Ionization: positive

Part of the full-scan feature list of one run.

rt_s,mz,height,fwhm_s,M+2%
83,230.986,3.7e1,7,-
83,186.978,9.4e1,8,-
83,154.969,4.1e1,2,-
84,233.055,4.9e1,5,-
84,117.960,4.0e1,9,-
84,150.058,1.2e2,7,-
84,133.031,7.9e1,8,-
86,281.048,4.8e1,7,-
86,291.970,1.1e2,6,-
87,340.079,6.1e1,8,-
88,233.057,7.9e1,6,-
88,162.022,4.3e1,4,-
88,149.934,3.4e1,10,-
90,188.980,3.9e1,6,-
90,482.105,1.2e2,5,-
90,568.858,6.0e1,5,51
90,359.940,4.5e1,7,-
90,147.029,4.3e1,7,-
90,175.023,4.2e1,9,-
90,123.055,3.6e1,7,-
91,393.981,1.3e2,7,-
91,294.959,1.2e2,14,-
91,139.001,1.2e2,11,-
91,287.967,8.0e1,5,-
91,565.857,5.8e1,6,-
91,566.858,5.0e1,4,-
91,567.860,3.9e1,4,-
91,438.976,1.1e2,4,-
91,287.971,7.7e1,11,-
91,433.975,6.7e1,8,-
91,157.012,5.5e1,9,-
91,204.965,5.5e1,10,-
91,424.969,5.1e1,13,-
91,111.008,4.7e1,11,-
92,296.953,4.8e1,11,-
92,454.992,4.0e1,9,-
92,685.995,7.6e1,5,-
92,281.051,5.0e1,28,-
92,149.931,3.7e1,7,-
92,355.943,3.3e1,6,-
93,158.960,3.9e1,6,-
93,139.992,4.5e1,4,-
93,298.092,4.4e1,3,-
94,364.961,7.8e1,6,-
94,230.986,7.0e1,8,-
94,687.999,4.5e1,9,-
94,361.949,1.1e2,3,-
94,686.002,8.2e1,6,-
94,364.965,7.4e1,7,-
94,297.081,7.2e1,27,-
94,378.984,4.8e1,6,-
95,245.006,3.7e1,4,-
95,215.014,8.9e1,6,-
95,147.936,4.4e1,13,-
95,229.972,3.7e1,6,-
96,494.968,5.5e1,4,-
96,496.960,3.8e1,2,-
97,358.096,7.9e1,9,-
97,224.969,6.1e1,6,-
97,169.976,7.4e1,4,-
97,476.001,6.3e1,8,-
97,491.975,6.1e1,4,-
97,252.966,5.7e1,6,-
97,460.016,3.9e1,6,-
98,196.045,1.2e2,9,-
98,146.064,4.7e1,9,-
98,214.968,4.1e1,6,-
98,456.840,3.3e1,9,-
98,186.981,6.7e1,7,-
98,411.012,6.5e1,8,-
98,298.085,3.4e1,6,-
99,452.845,4.5e1,9,-
99,178.036,4.4e1,3,-
99,229.968,3.7e1,6,-
99,223.063,3.5e1,6,-
100,141.962,1.2e2,5,-
100,326.967,9.7e1,12,-
100,211.963,8.3e1,13,-
100,169.974,8.2e1,11,-
100,453.841,3.8e1,9,-
100,454.847,3.6e1,10,-
100,455.846,3.5e1,5,-
100,171.968,3.8e1,8,-
101,252.971,7.0e1,6,-
101,147.939,5.1e1,4,-
101,450.847,3.6e1,8,-
102,224.972,6.6e1,12,-
102,231.975,6.1e1,14,-
102,451.841,3.5e1,4,-
103,185.971,7.7e1,11,-
103,258.984,3.8e1,4,-
105,277.066,8.1e1,7,-
105,154.966,5.8e1,11,-
105,261.095,4.6e1,6,-
105,227.981,4.4e1,7,-
106,139.000,9.1e1,6,-
106,182.962,4.7e1,9,-
106,149.935,4.7e1,9,-
106,469.049,3.8e1,5,-
107,341.035,5.0e1,3,-
107,177.054,4.6e1,32,-
107,289.975,6.9e1,8,-
108,128.953,3.3e1,5,-
109,149.932,4.4e1,4,-
110,312.124,6.2e1,3,-
110,383.041,4.8e1,3,-
110,297.082,6.1e1,22,-
110,308.083,3.6e1,5,-
111,182.080,1.2e2,6,-
111,241.154,4.4e1,10,-
111,380.840,3.3e1,7,-
111,217.969,1.2e2,8,-
111,171.990,1.2e2,6,-
111,307.076,7.4e1,4,-
111,114.958,5.7e1,25,-
111,165.054,4.2e1,6,-
112,101.023,1.2e2,5,-
112,173.986,5.4e1,5,-
112,166.071,4.2e1,5,-
112,292.979,3.5e1,4,-
115,101.010,3.3e1,7,-
115,268.104,8.3e1,4,-
116,158.962,1.0e2,23,-
117,141.959,1.1e2,28,-
117,125.966,5.4e1,21,-
118,507.992,6.2e1,5,-
118,140.952,4.5e1,16,-
118,509.986,4.4e1,3,-
118,380.835,3.3e1,11,-
120,186.972,1.2e2,8,-
121,281.052,3.7e1,4,-
123,140.031,3.4e1,5,-
124,139.988,6.9e1,26,-
124,114.961,5.7e1,5,-
124,182.966,4.7e1,5,-
125,113.964,6.6e1,21,-
126,117.961,9.6e1,21,-
126,138.979,5.5e1,14,-
126,128.953,4.2e1,15,-
126,178.990,3.5e1,8,-
126,154.967,6.5e1,16,-
126,140.952,4.2e1,3,-
126,382.835,3.4e1,4,-
127,180.086,1.1e2,4,-
127,342.138,9.8e1,4,-
128,149.937,4.6e1,3,-
128,141.954,8.4e1,3,-
128,387.932,6.8e1,2,-
128,199.927,6.1e1,7,-
128,249.925,4.2e1,6,-
128,281.047,3.4e1,6,-
129,169.968,1.3e2,6,-
129,258.936,7.1e1,7,-
129,407.893,6.1e1,5,-
129,336.927,1.3e2,5,-
129,287.897,1.1e2,5,-
129,335.923,1.0e2,4,-
129,197.929,1.0e2,5,-
129,481.921,8.9e1,5,-
129,515.904,8.6e1,5,-
129,405.922,8.1e1,3,-
129,423.939,7.8e1,4,-
129,344.920,7.2e1,5,-
129,544.921,6.6e1,5,-
129,290.925,6.2e1,4,-
129,284.901,5.5e1,4,-
129,523.190,4.5e1,3,-
129,627.826,4.2e1,4,-
129,623.832,4.2e1,4,-
129,296.935,3.6e1,4,-
129,356.970,3.6e1,5,-
130,376.901,1.3e2,6,-
130,388.925,1.2e2,5,-
130,481.929,1.2e2,3,-
130,507.964,1.1e2,7,-
130,287.904,9.8e1,4,-
130,525.939,8.5e1,5,-
130,283.007,7.9e1,3,-
130,223.490,7.2e1,5,-
130,350.982,6.8e1,6,-
130,497.932,5.9e1,5,-
130,284.897,5.5e1,6,-
130,473.925,4.9e1,3,-
130,302.974,4.5e1,5,-
130,425.910,4.4e1,3,-
130,406.896,4.3e1,4,-
130,430.894,4.1e1,5,-
130,482.830,3.6e1,5,-
130,224.486,3.5e1,4,-
130,215.960,3.3e1,5,-
130,311.961,1.1e2,5,-
130,385.939,1.0e2,4,-
130,399.924,1.0e2,6,-
130,235.006,9.3e1,5,-
130,410.890,7.3e1,5,-
130,283.902,6.4e1,3,-
130,517.904,6.1e1,5,-
130,428.901,5.9e1,5,-
130,282.939,5.8e1,5,-
130,625.828,4.8e1,5,-
130,621.823,3.5e1,3,-
130,244.935,3.5e1,5,-
131,372.903,1.2e2,7,-
131,366.961,1.2e2,6,25
131,238.959,1.0e2,5,-
131,240.926,8.9e1,8,-
131,284.959,7.9e1,8,-
131,170.963,6.0e1,6,-
131,109.982,5.3e1,5,-
131,367.973,4.1e1,7,-
131,247.926,1.2e2,7,-
131,323.041,5.4e1,4,-
132,241.934,1.0e2,8,-
132,323.045,4.4e1,5,-
132,254.161,1.0e2,3,-
132,147.953,8.6e1,5,-
134,297.086,4.3e1,3,-
135,137.962,3.7e1,5,-
136,286.138,6.6e1,4,-
136,140.997,8.3e1,4,-
136,139.986,6.0e1,7,-
136,182.963,5.3e1,12,-
136,114.956,4.4e1,4,-
136,382.840,3.8e1,6,-
137,114.959,5.3e1,18,-
137,380.840,3.5e1,7,-
138,146.061,1.0e2,5,-
139,141.959,1.0e2,40,-
139,140.954,7.1e1,9,-
139,130.966,3.4e1,11,-
141,209.042,1.0e2,4,-
141,227.074,6.4e1,3,-
141,180.067,5.4e1,4,-
141,508.198,3.5e1,3,-
141,178.992,3.4e1,12,-
142,305.118,9.6e1,5,-
142,321.088,1.2e2,3,-
142,186.971,1.2e2,16,-
142,128.951,4.6e1,31,-
142,339.057,4.3e1,4,-
144,177.054,4.4e1,44,-
144,355.050,7.8e1,6,-
144,291.080,6.3e1,3,-
144,306.036,4.4e1,4,-
146,186.980,6.9e1,9,-
147,138.979,7.6e1,20,-
147,524.208,3.3e1,3,-
147,149.024,3.3e1,11,-
148,384.842,3.4e1,7,-
150,167.089,1.1e2,3,-
150,196.058,4.3e1,4,-
151,100.076,3.3e1,3,-
151,142.992,1.3e2,4,-
152,147.938,5.8e1,4,-
152,114.960,4.3e1,5,-
152,344.079,3.6e1,2,-
153,139.989,7.1e1,37,-
153,178.992,3.8e1,3,-
153,138.981,7.4e1,5,-
154,137.967,3.9e1,7,-
154,117.102,4.7e1,4,-
156,256.042,5.5e1,4,-
157,186.969,1.2e2,6,-
157,141.961,9.8e1,7,-
157,142.011,3.6e1,4,-
158,140.992,9.4e1,6,-
160,380.842,3.7e1,6,-
160,433.127,3.4e1,3,-
160,149.024,3.9e1,14,-
161,182.962,5.5e1,36,-
163,140.995,7.6e1,4,-
163,128.952,4.9e1,25,-
165,158.962,1.3e2,155,-
165,147.936,6.2e1,31,-
165,116.961,3.3e1,13,-
165,380.836,3.6e1,3,-
167,125.965,4.8e1,38,-
167,319.127,1.2e2,3,-
167,192.141,9.4e1,3,-
167,114.960,6.2e1,36,-
167,296.007,4.6e1,2,-
168,355.109,7.6e1,2,-
168,238.092,4.6e1,4,-
168,220.081,3.9e1,5,-
168,400.141,3.5e1,4,-
168,226.526,3.3e1,2,-
168,536.019,6.9e1,3,-
168,538.010,4.7e1,5,-
169,186.968,1.0e2,5,-
170,142.005,3.5e1,6,-
171,193.017,8.5e1,2,-
171,346.071,7.1e1,4,-
171,351.068,6.8e1,2,-
171,399.076,4.5e1,3,-
171,389.047,4.3e1,2,-
171,303.159,4.2e1,4,-
171,350.064,1.2e2,3,-
171,314.179,1.2e2,4,-
174,140.993,9.8e1,6,-
175,159.970,4.7e1,4,-
176,157.974,8.0e1,3,-
176,248.971,7.3e1,4,-
176,284.990,5.0e1,4,-
176,213.035,4.6e1,3,-
178,113.964,9.1e1,88,-
178,140.951,7.1e1,11,-
178,133.975,4.4e1,57,-
178,149.025,3.3e1,6,-
179,130.966,4.4e1,13,-
179,178.990,4.1e1,50,-
179,186.970,1.0e2,7,-
180,125.965,4.8e1,17,-
180,380.842,3.7e1,13,-
181,140.996,6.9e1,4,-
181,485.118,4.4e1,4,-
181,116.965,3.3e1,6,-
182,495.973,3.3e1,7,-
183,140.994,7.5e1,4,-
183,324.090,7.6e1,5,-
183,395.013,5.8e1,4,-
183,177.055,4.1e1,11,-
184,324.093,1.0e2,4,-
184,481.972,9.6e1,3,-
184,342.101,1.1e2,4,-
184,180.051,1.0e2,4,-
184,162.041,7.5e1,4,-
184,493.976,6.0e1,7,-
185,804.116,8.4e1,2,-
185,191.030,5.0e1,4,-
185,281.049,3.3e1,8,-
185,802.127,7.4e1,4,-
186,380.842,3.4e1,4,-
187,186.982,5.3e1,4,-
187,125.964,4.8e1,7,-
187,147.940,5.7e1,4,-
188,139.988,9.7e1,12,-
188,388.997,8.6e1,4,-
188,140.997,6.9e1,4,-
188,390.993,3.9e1,3,-
188,149.026,3.3e1,5,-
188,425.047,1.0e2,3,-
188,384.020,8.6e1,3,-
188,629.064,5.7e1,2,-
188,485.152,4.4e1,4,-
188,155.033,3.9e1,3,-
188,251.977,3.7e1,4,-
189,154.026,6.8e1,4,-
189,339.986,6.0e1,4,-
189,189.075,5.2e1,3,-
190,191.034,5.7e1,2,-
191,307.165,8.1e1,4,-
191,177.052,5.2e1,11,-
192,333.145,5.6e1,2,-
192,149.934,4.4e1,4,-
192,142.990,4.1e1,7,-
192,141.959,1.0e2,85,-
193,140.952,6.9e1,22,-
194,384.838,3.9e1,15,-
195,125.966,5.0e1,9,-
195,128.953,4.6e1,25,-
196,154.967,8.0e1,68,-
196,339.054,7.1e1,3,-
196,176.968,7.4e1,4,-
196,149.932,5.3e1,11,-
196,142.993,4.3e1,5,-
196,130.968,3.9e1,28,-
197,339.062,7.6e1,4,-
197,236.990,4.7e1,3,-
197,149.024,3.7e1,22,-
197,186.978,7.8e1,5,-
198,114.091,5.1e1,4,-
199,297.081,3.6e1,18,-
199,554.030,1.1e2,3,-
199,751.154,7.9e1,3,-
199,387.979,3.9e1,3,-
200,467.070,1.1e2,3,-
200,310.025,1.1e2,3,-
200,472.073,8.2e1,3,-
200,184.114,7.5e1,4,-
200,379.987,5.1e1,3,-
200,753.154,4.9e1,4,-
200,532.066,4.9e1,3,-
200,138.127,3.4e1,3,-
200,218.122,8.6e1,4,-
200,998.098,6.0e1,3,-
200,377.986,4.5e1,4,-
201,502.987,4.8e1,4,-
201,422.019,4.9e1,4,-
201,177.053,4.1e1,4,-
202,508.980,8.8e1,4,-
202,186.953,4.1e1,4,-
202,235.987,3.3e1,2,-
204,140.953,6.6e1,10,-
205,147.934,6.3e1,14,-
205,250.089,4.8e1,2,-
205,120.043,3.7e1,3,-
207,140.994,9.3e1,9,-
207,177.056,4.2e1,6,-
208,149.932,5.4e1,6,-
209,186.970,1.2e2,3,-
